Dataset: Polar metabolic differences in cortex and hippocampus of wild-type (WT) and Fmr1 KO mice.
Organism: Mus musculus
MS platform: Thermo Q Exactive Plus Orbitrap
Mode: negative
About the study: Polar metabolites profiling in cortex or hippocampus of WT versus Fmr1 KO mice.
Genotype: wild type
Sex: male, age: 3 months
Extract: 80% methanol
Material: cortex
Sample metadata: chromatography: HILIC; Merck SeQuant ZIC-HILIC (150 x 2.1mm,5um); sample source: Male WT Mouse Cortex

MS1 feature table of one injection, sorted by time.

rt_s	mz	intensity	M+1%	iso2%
250	103.058	3.0e4	-	-
250	304.046	8.0e4	-	-
250	267.146	3.8e4	-	-
252	220.101	2.9e5	-	-
252	637.161	1.9e5	-	-
252	103.039	1.6e5	-	-
252	493.186	1.3e5	-	-
252	146.081	1.3e5	-	-
252	808.271	7.3e4	-	-
252	571.143	5.2e4	-	-
252	233.191	3.8e4	-	-
252	709.688	3.5e4	-	-
252	125.060	3.3e4	-	-
252	492.190	3.2e4	-	-
252	234.077	3.1e4	-	-
252	222.077	7.1e4	-	-
252	486.204	4.9e4	-	-
252	292.086	4.4e4	-	-
252	466.102	3.9e4	20	-
253	350.072	5.1e4	-	-
255	258.146	2.0e5	-	-
255	485.201	2.2e5	-	-
256	309.113	2.5e5	15	5
256	328.064	9.2e4	-	-
256	128.941	6.7e4	-	-
256	344.146	4.3e4	-	-
256	507.183	4.1e4	-	-
256	325.108	3.8e4	15	-
257	220.107	7.5e4	-	-
257	110.999	6.4e4	-	-
257	200.997	5.2e4	-	-
257	223.075	5.2e4	-	-
257	134.097	4.8e4	-	-
257	140.071	3.5e4	-	-
258	456.131	5.7e4	19	-
259	187.061	1.7e5	-	-
259	134.041	1.5e5	-	-
259	131.035	1.1e5	-	-
259	115.039	7.6e4	-	-
260	189.033	1.9e5	-	-
260	425.089	1.3e5	20	-
261	237.055	4.4e4	-	-
262	155.045	7.2e4	-	-
262	238.108	5.9e4	-	-
262	447.071	5.5e4	20	-
263	131.035	3.1e5	-	-
263	120.056	3.0e5	-	-
263	171.067	2.7e5	-	-
263	157.051	2.7e5	-	-
263	130.040	2.7e5	-	-
263	105.045	2.7e5	-	-
263	134.035	2.7e5	-	-
263	90.008	2.7e5	-	-
263	148.051	2.6e5	-	-
263	121.051	2.5e5	-	-
263	118.040	2.5e5	-	-
263	136.050	2.3e5	-	-
263	163.062	2.3e5	-	-
263	133.051	2.2e5	-	-
263	150.066	2.2e5	-	-
263	159.066	2.2e5	-	-
263	107.043	2.1e5	-	-
263	123.055	2.0e5	-	-
263	186.078	1.9e5	-	-
263	122.035	1.9e5	-	-
263	147.067	1.8e5	-	-
263	162.066	1.8e5	-	-
263	124.051	1.6e5	-	-
263	175.062	1.6e5	-	-
263	82.040	1.6e5	-	-
263	107.024	1.6e5	-	-
263	189.077	1.3e5	-	-
263	108.019	1.3e5	-	-
263	144.056	1.2e5	-	-
263	146.071	1.2e5	-	-
263	110.035	1.2e5	-	-
263	198.078	1.2e5	-	-
263	177.077	1.2e5	-	-
263	172.062	1.1e5	-	-
263	149.046	1.1e5	-	-
263	94.029	1.0e5	-	-
263	146.035	9.8e4	-	-
263	202.073	9.8e4	-	-
263	138.066	9.4e4	-	-
263	184.062	9.0e4	-	-
263	216.089	8.9e4	-	-
263	93.008	8.5e4	-	-
263	160.051	8.4e4	-	-
263	212.094	8.2e4	-	-
263	86.023	7.7e4	-	-
263	133.040	7.6e4	-	-
263	125.035	7.5e4	-	-
263	161.082	7.2e4	-	-
263	111.055	7.1e4	-	-
263	161.045	6.8e4	-	-
263	281.099	6.6e4	-	-
263	95.024	6.6e4	-	-
263	135.054	6.5e4	-	-
263	228.089	5.8e4	-	-
263	200.094	5.7e4	-	-
